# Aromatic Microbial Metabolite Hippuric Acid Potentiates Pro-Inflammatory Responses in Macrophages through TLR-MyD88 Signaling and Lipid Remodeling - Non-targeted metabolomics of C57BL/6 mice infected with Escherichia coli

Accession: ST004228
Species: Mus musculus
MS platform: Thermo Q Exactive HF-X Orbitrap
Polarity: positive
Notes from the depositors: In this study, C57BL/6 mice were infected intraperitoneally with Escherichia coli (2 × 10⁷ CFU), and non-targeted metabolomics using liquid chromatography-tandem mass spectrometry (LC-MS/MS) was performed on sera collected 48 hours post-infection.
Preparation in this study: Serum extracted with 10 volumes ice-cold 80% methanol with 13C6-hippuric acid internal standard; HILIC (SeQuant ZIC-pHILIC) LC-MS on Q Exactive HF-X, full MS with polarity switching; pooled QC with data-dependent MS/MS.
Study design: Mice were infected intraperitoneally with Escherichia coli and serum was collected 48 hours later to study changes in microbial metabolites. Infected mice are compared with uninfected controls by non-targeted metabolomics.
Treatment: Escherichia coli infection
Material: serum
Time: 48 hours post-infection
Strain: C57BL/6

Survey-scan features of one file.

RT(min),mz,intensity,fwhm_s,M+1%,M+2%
16.00,216.0670,3.6e5,32,-,-
16.01,128.9412,5.6e5,8,-,-
16.01,120.9725,2.5e5,26,-,-
16.03,128.9503,1.1e6,10,-,-
16.03,128.9493,5.7e5,17,-,-
16.03,128.9479,4.2e5,12,-,-
16.03,494.8648,3.4e5,27,-,-
16.03,235.0808,3.2e5,35,-,-
16.05,236.9223,6.0e5,15,-,-
16.05,348.8817,5.2e5,27,-,-
16.05,128.9645,5.0e5,8,-,-
16.05,674.8398,3.9e5,16,-,-
16.05,166.9753,3.0e5,21,-,-
16.05,106.0459,2.7e5,13,-,-
16.05,685.8298,2.6e5,17,-,-
16.05,541.8203,2.4e5,18,-,-
16.07,286.8813,2.4e6,27,-,-
16.07,621.8570,3.5e5,16,-,-
16.07,234.9243,3.3e5,15,-,-
16.07,698.7939,2.5e5,18,-,-
16.09,106.9718,5.5e6,10,-,-
16.09,234.0775,3.8e6,37,-,-
16.09,208.9389,3.7e6,15,-,-
16.09,530.8294,7.5e5,15,-,-
16.09,570.8479,7.1e5,16,-,-
16.09,610.8665,6.5e5,13,-,-
16.09,508.8475,6.5e5,16,-,-
16.09,592.8039,6.3e5,17,-,-
16.09,157.0839,6.3e5,18,-,-
16.09,636.7938,5.1e5,11,-,-
16.09,654.8301,4.9e5,18,-,-
16.09,410.8822,4.8e5,27,-,-
16.09,239.0893,3.9e5,21,-,-
16.09,694.8488,3.6e5,15,-,-
16.09,256.0594,2.9e5,21,-,-
16.09,466.8560,2.7e5,6,-,-
16.09,590.8570,2.5e5,19,-,-
16.11,446.8469,5.8e6,15,6,3
16.11,264.8994,4.5e6,21,-,-
16.11,358.9189,4.5e6,15,5,-
16.11,212.9362,4.2e6,15,-,-
16.11,380.9009,3.5e6,15,6,-
16.11,252.9287,2.2e6,15,-,-
16.11,402.8830,1.9e6,15,-,-
16.11,424.8648,1.6e6,15,-,-
16.11,548.8660,1.0e6,13,-,-
16.11,392.8457,9.4e5,27,-,-
16.11,632.8484,8.9e5,16,-,-
16.11,147.9984,7.3e5,16,-,-
16.11,261.9621,6.0e5,30,-,-
16.11,358.8930,5.7e5,12,-,-
16.11,658.7759,4.8e5,17,-,-
16.11,261.1213,4.1e5,30,-,-
16.11,58.7286,3.9e5,15,-,-
16.11,58.7291,3.7e5,15,-,-
16.11,104.0085,3.6e5,21,-,-
16.11,186.9444,3.5e5,19,-,-
16.11,665.8209,3.3e5,15,-,-
16.11,370.8638,3.2e5,28,-,-
16.11,601.8480,3.1e5,17,-,-
16.11,326.8998,2.8e5,21,-,-
16.11,68.7265,2.8e5,15,-,-
16.11,612.8390,2.5e5,10,-,-
16.11,68.7271,2.4e5,13,-,-
16.13,486.8395,2.9e6,15,7,-
16.13,526.8840,2.2e6,15,9,-
16.13,552.8115,1.9e6,16,-,-
16.13,442.9015,1.1e6,13,-,-
16.13,464.8834,1.1e6,13,-,-
16.13,592.8300,4.5e5,19,-,-
16.13,314.9031,4.5e5,12,-,-
16.13,614.8120,4.3e5,16,-,-
16.13,684.8120,3.1e5,19,-,-
16.13,705.8392,2.9e5,18,-,-
16.13,466.8431,2.8e5,16,-,-
16.13,499.8290,2.6e5,11,-,-
16.15,106.9718,5.6e6,10,-,-
16.15,105.0426,5.0e6,20,-,-
16.15,486.8654,1.0e6,15,-,-
16.15,212.0332,6.3e5,21,-,-
16.15,676.8118,5.5e5,13,-,-
16.15,663.8482,4.9e5,12,-,-
16.15,716.8310,4.4e5,19,-,-
16.15,643.8389,3.8e5,8,-,-
16.15,435.8558,3.7e5,11,-,-
16.15,274.9194,2.6e5,8,-,-
16.16,326.8739,1.3e6,28,-,-
16.16,173.0788,1.1e6,22,-,-
16.16,432.8383,5.8e5,26,-,-
16.16,217.1051,5.3e5,20,-,-
16.16,234.9252,3.6e5,10,-,-
16.16,393.8647,3.2e5,13,-,-
16.16,202.9247,3.0e5,12,-,-
16.16,560.8105,2.5e5,9,-,-
16.16,169.9804,2.5e5,16,-,-
16.18,128.9454,4.6e5,13,-,-
16.18,335.1257,2.7e5,22,-,-
16.20,128.9614,4.2e5,6,-,-
16.24,356.8565,7.4e5,12,-,-
16.26,290.8846,1.3e6,14,-,-
16.26,290.9106,3.2e5,12,-,-
16.26,502.8135,2.5e5,10,-,-
16.28,122.0815,4.1e6,19,-,-
16.28,184.9204,2.7e6,12,-,-
16.28,250.8922,1.9e6,12,-,-
16.28,462.8209,3.7e5,12,-,-
16.28,312.8925,3.3e5,14,-,-
16.28,334.8745,3.3e5,14,-,-
16.31,78.9559,4.2e6,11,-,-
16.31,396.8492,5.9e5,11,-,-
16.31,80.9540,3.5e5,14,-,-
16.31,84.9115,3.2e5,16,-,-
16.33,122.9458,5.9e5,10,-,-
16.35,217.1076,2.0e6,32,-,-
16.35,342.8479,3.1e5,9,-,-
16.37,160.9018,3.5e6,6,-,-
16.37,79.9899,2.0e6,9,-,-
16.37,266.8661,8.0e5,9,-,-
16.37,302.8553,4.3e5,10,-,-
16.37,372.8304,4.2e5,7,-,-
16.37,412.8232,2.8e5,7,-,-
16.37,408.8197,2.5e5,9,-,-
16.39,258.8915,9.8e5,27,-,-
16.39,280.8734,7.6e5,11,-,-
16.39,200.8943,7.2e5,13,-,-
16.39,306.8586,5.2e5,10,-,-
16.39,212.0896,2.5e5,16,-,-
16.41,162.8999,4.9e5,17,-,-
16.41,318.8294,3.3e5,15,-,-
16.41,388.8045,2.8e5,7,-,-
16.41,358.8218,2.5e5,8,-,-
16.43,296.8474,6.4e5,19,-,-
16.43,282.8401,5.3e5,11,-,-
16.43,322.8326,3.4e5,9,-,-
16.45,194.0850,4.3e6,5,-,-
16.45,214.9276,3.4e6,8,-,-
16.47,96.9280,6.5e5,13,-,-
16.47,243.9812,4.6e5,14,-,-
16.49,94.9299,4.3e6,11,-,-
16.49,277.0954,4.5e5,26,-,-
16.49,138.9198,3.8e5,14,-,-
16.50,176.8759,2.1e6,11,-,-
16.50,274.8654,1.2e6,17,-,-
16.50,312.8213,6.0e5,14,-,-
16.50,216.8683,4.6e5,11,-,-
16.50,178.8739,4.1e5,10,-,-
16.50,334.8033,3.7e5,14,-,-
16.50,298.8141,3.3e5,10,-,-
16.50,350.7773,2.6e5,11,-,-
16.52,214.9276,3.7e6,15,-,-
16.52,290.8394,7.1e5,11,-,-
16.52,232.0409,3.8e5,19,-,-
16.52,252.0501,3.7e5,22,-,-
16.54,252.8835,1.7e6,15,-,-
16.56,212.0896,3.5e5,30,-,-
16.56,89.1076,2.6e5,17,-,-
16.58,251.0548,4.2e5,21,-,-
16.60,450.8297,4.6e5,14,-,-
16.60,428.8479,4.3e5,13,-,-
16.60,472.8119,3.1e5,17,-,-
16.60,488.7858,3.1e5,13,-,-
16.60,216.9258,2.6e5,21,-,-
16.60,735.6002,2.5e5,13,-,-
16.62,122.0815,4.5e6,15,-,-
16.64,194.0851,5.1e6,11,-,-
16.64,236.9096,2.0e6,27,-,-
16.66,434.8558,4.9e5,15,-,-
16.66,390.8917,4.0e5,18,-,-
16.68,412.8738,8.7e5,15,-,-
16.68,456.8379,2.7e5,13,-,-
16.69,176.9675,3.0e5,17,-,-
16.77,242.9176,5.7e5,32,-,-
16.81,220.9356,1.8e6,49,-,-
16.81,418.8816,5.5e5,34,-,-
16.81,692.2701,2.8e5,9,-,-
16.83,594.8459,2.6e5,33,-,-
16.85,396.8876,3.5e5,130,-,-
16.90,118.0866,5.7e6,55,5,-
16.90,572.8640,5.5e5,57,-,-
16.92,396.8997,1.2e6,59,-,-
16.94,214.0913,3.1e6,39,-,-
16.94,217.1076,2.5e6,47,-,-
16.96,88.0760,4.8e6,109,-,-
16.96,239.1395,3.7e6,55,-,-
16.96,212.0896,4.6e5,22,-,-
16.98,374.9177,2.4e6,131,-,-
16.98,217.9983,1.5e6,157,-,-
16.98,302.9762,2.7e5,82,-,-
17.00,176.9672,3.3e5,23,-,-
17.11,212.0898,5.6e5,30,-,-
17.11,726.2812,3.1e5,3,-,-
17.13,59.0607,1.9e6,30,-,-
17.17,123.0406,1.2e6,56,-,-
17.19,692.2703,2.5e5,5,-,-
17.19,416.8739,2.4e5,128,-,-
17.21,118.0866,5.5e6,16,-,-
17.24,152.1285,1.6e6,19,-,-
17.28,308.0916,6.8e5,134,-,-
17.30,550.8821,8.4e5,131,-,-
17.32,726.8479,2.8e5,27,-,-
17.38,176.9775,2.5e5,14,-,-
17.41,61.0400,1.5e6,16,-,-
17.43,118.0866,5.3e6,13,-,-
17.47,195.0017,2.7e5,142,-,-
17.49,135.1019,4.8e6,87,-,-
17.57,59.0607,1.7e6,10,-,-
17.57,164.0673,4.4e5,168,-,-
17.57,239.9676,4.3e5,143,-,-
17.66,176.9674,3.6e5,27,-,-
17.68,59.0607,1.9e6,14,-,-
17.68,61.0400,1.7e6,17,-,-
17.70,212.0900,6.3e5,49,-,-
17.70,176.9674,3.3e5,17,-,-
17.74,135.1019,5.3e6,30,-,-
17.74,114.0917,4.9e6,151,-,-
17.74,199.9876,3.0e5,144,-,-
17.77,144.0659,3.2e5,187,-,-
17.79,398.8759,3.1e5,133,-,-
17.83,212.1028,5.5e5,7,-,-
17.85,126.0553,3.7e5,197,-,-
17.85,222.1129,3.3e5,191,-,-
17.89,212.0904,5.8e5,39,-,-
17.93,172.1336,2.1e6,17,-,-
17.93,214.0996,6.5e5,139,-,-
17.93,176.9679,3.3e5,8,-,-
17.95,118.0866,5.8e6,28,-,-
17.95,171.1133,5.0e6,98,-,-
17.95,59.0607,1.7e6,6,-,-
17.95,123.0406,1.3e6,50,-,-
17.98,88.0760,4.9e6,31,-,-
17.98,217.1076,2.5e6,151,-,-
17.98,61.0400,1.7e6,34,-,-
17.98,176.9752,3.4e5,9,-,-
18.00,212.0990,1.4e6,6,-,-
18.02,122.0816,5.6e6,11,-,-
18.02,196.0808,3.7e5,142,-,-
18.02,354.9400,2.6e5,119,-,-
18.02,104.1073,2.5e5,33,-,-
18.04,176.9671,3.3e5,19,-,-
18.06,59.0607,1.7e6,39,-,-
18.06,315.9424,2.8e5,144,-,-
18.08,256.1660,4.1e5,139,-,-
18.10,88.0759,4.7e6,16,-,-
18.10,190.1079,1.5e6,152,-,-
18.10,129.0913,3.1e5,165,-,-
18.17,239.1065,2.4e5,138,-,-
18.21,214.0913,3.6e6,109,-,-
18.21,210.0801,2.6e5,141,-,-
18.23,172.1336,1.8e6,14,-,-
18.23,212.0898,6.4e5,32,-,-
18.23,257.9782,4.8e5,138,-,-
18.27,280.9942,1.0e6,146,13,-
18.27,394.8921,3.7e5,123,-,-
18.34,213.0954,4.8e5,139,-,-
18.36,239.1395,4.6e6,74,-,-
18.36,172.1336,1.9e6,6,-,-
18.36,176.9674,3.6e5,31,-,-
18.36,213.0927,3.1e5,117,-,-
18.36,130.0502,2.4e5,143,-,-
18.40,61.0400,1.6e6,9,-,-
18.40,53.0231,8.1e5,110,-,-
18.40,215.0946,2.8e5,139,-,-
18.44,552.8456,4.7e5,110,-,-
18.44,254.9490,3.8e5,149,-,-
18.44,102.0553,2.5e5,333,-,-
18.49,149.0238,6.0e6,5,-,-
18.49,171.1132,5.2e6,30,-,-
18.49,172.1337,1.9e6,7,-,-
18.51,61.0400,1.7e6,8,-,-
18.57,118.0866,5.1e6,35,-,-
18.57,171.1133,4.8e6,66,-,-
18.57,528.9002,1.2e6,118,-,-
18.57,212.0906,7.1e5,5,-,-
18.59,149.0238,5.8e6,20,-,-
18.59,123.0407,1.3e6,63,-,-
18.59,552.8582,4.9e5,91,-,-
18.59,196.0025,2.7e5,152,-,-
18.59,253.9650,2.6e5,117,-,-
18.59,704.8644,2.5e5,108,-,-
18.61,239.1395,4.6e6,28,-,-
18.61,235.9669,1.7e6,117,-,-
18.63,122.0815,5.9e6,20,-,-
18.63,61.0400,1.6e6,5,-,-
18.63,53.0235,7.9e5,141,-,-
18.63,212.0894,6.2e5,10,-,-
18.63,115.0757,4.3e5,164,-,-
18.63,550.8695,4.2e5,106,-,-
18.65,158.9611,8.0e5,139,-,-
18.65,374.9056,4.0e5,123,-,-
18.68,59.0607,1.8e6,62,-,-
18.68,212.0898,6.4e5,23,-,-
18.70,61.0400,1.4e6,7,-,-
18.72,158.9865,3.5e5,166,-,-
18.72,393.9206,3.1e5,74,-,-
18.74,369.9623,3.3e5,116,-,-
18.76,157.9889,3.6e5,162,-,-
18.78,119.0399,6.8e5,103,-,-
18.78,115.9644,3.3e5,148,-,-
18.80,212.1015,7.2e5,100,-,-
18.80,176.9762,3.7e5,143,-,-
18.82,88.0760,3.9e6,8,-,-
18.82,259.9669,7.6e5,132,-,-
18.84,376.8938,6.6e5,106,-,-
18.84,177.9750,4.4e5,142,-,-
18.87,178.9759,5.1e5,149,-,-
18.89,122.0815,5.3e6,16,-,-
18.89,176.9681,3.7e5,10,-,-
18.91,652.4761,2.6e5,36,-,-
18.93,143.0400,5.5e5,121,-,-
18.93,625.1655,2.5e5,6,-,-
18.99,714.3780,4.2e5,5,-,-
19.05,172.1336,3.6e6,24,-,-
19.05,156.9911,9.7e5,167,-,-
19.05,89.1076,4.3e5,14,-,-
19.05,652.3894,3.7e5,13,-,-
19.05,682.1794,2.5e5,7,-,-
19.10,714.4732,4.4e5,6,-,-
19.12,220.9356,8.4e5,25,-,-
19.12,652.3451,4.2e5,12,-,-
19.12,625.2062,3.2e5,15,-,-
19.14,276.9311,4.2e5,23,-,-
19.14,714.5678,2.6e5,8,-,-
19.16,279.1596,4.4e6,17,-,-
19.16,276.1964,3.9e6,18,17,-
19.16,749.9456,5.4e5,6,-,-
19.16,294.2433,4.7e5,17,-,-
19.16,714.2351,4.2e5,10,-,-
19.16,298.2746,3.3e5,14,-,-
19.16,212.1650,3.0e5,17,-,-
19.16,625.0813,2.9e5,14,-,-
19.16,278.2120,2.8e5,15,-,-
19.16,652.1277,2.8e5,9,-,-
19.16,222.1494,2.6e5,16,-,-
19.18,278.2484,8.4e5,14,17,-
19.18,714.2827,4.6e5,14,-,-
19.18,161.0965,4.2e5,21,-,-
19.18,296.2589,3.6e5,16,-,-
19.18,652.5187,3.0e5,13,-,-
19.20,652.3015,6.0e5,7,-,-
19.20,714.3295,4.2e5,14,-,-
19.20,652.2148,4.1e5,22,-,-
19.20,714.1872,3.3e5,12,94,-
19.20,749.8958,2.9e5,22,-,-
19.22,193.9983,4.0e6,9,-,-
19.22,681.9515,4.3e5,20,-,-
19.24,109.1015,2.4e6,36,7,-
19.24,228.1964,1.4e6,24,-,-
19.24,234.1858,3.5e5,18,-,-
19.24,166.0867,2.8e5,17,-,-
19.24,242.9177,2.4e5,25,-,-
19.26,280.2640,3.6e6,16,-,-
19.26,168.1387,5.3e5,16,-,-
19.26,652.4325,4.8e5,18,-,-
19.26,200.2014,3.7e5,18,-,-
19.26,652.2586,3.6e5,12,-,-
19.28,681.8158,3.6e5,17,-,-
19.30,263.2375,4.5e5,15,-,-
19.30,682.1338,2.9e5,22,-,-
19.31,282.2797,1.8e6,15,19,-
19.31,281.2673,6.8e5,15,-,-
19.31,682.0440,5.0e5,6,-,-
19.31,327.0786,2.4e5,16,-,-
19.33,338.3423,5.2e6,15,22,2
19.33,256.2639,8.5e5,15,16,-
19.33,337.2603,6.7e5,18,22,-
19.33,228.2328,6.1e5,16,-,-
19.33,122.0967,5.7e5,18,-,-
19.33,681.8604,4.9e5,8,-,-
19.33,714.4258,4.9e5,7,-,-
19.33,714.1390,2.5e5,30,-,-
19.35,681.9972,4.6e5,13,-,-
19.35,681.9067,4.4e5,18,-,-
19.35,714.3780,3.8e5,21,-,-
19.35,681.7689,3.7e5,23,-,-
19.35,652.1712,3.0e5,28,-,-
19.35,749.9945,2.9e5,10,-,-
19.39,128.9539,4.8e5,107,-,-
19.39,747.3921,3.3e5,7,-,-
19.43,64.0161,5.3e5,148,-,-
19.47,88.0760,5.1e6,30,-,-
19.49,107.0495,3.9e5,36,-,-
19.49,532.4404,2.7e5,28,28,-
19.53,200.1075,3.0e5,16,-,-
19.60,114.0917,5.4e6,36,-,-
19.60,239.1395,4.1e6,5,-,-
19.60,202.1807,1.5e6,43,-,-
19.62,616.1778,2.6e5,55,-,-
19.64,263.0820,6.7e5,16,17,-
19.66,88.0760,5.2e6,7,-,-
19.66,151.0969,1.9e6,25,-,-
19.68,172.1336,3.4e6,18,-,-
19.74,114.0917,5.2e6,9,-,-
19.74,151.0969,2.2e6,5,-,-
19.74,217.1076,2.1e6,5,-,-
19.76,194.0851,3.4e6,13,-,-
19.78,171.1133,3.5e6,22,-,-
19.81,168.1235,1.7e6,24,-,-
19.83,83.0606,9.0e5,51,-,-
19.91,239.1395,4.4e6,18,-,-
19.95,114.0917,5.4e6,35,-,-
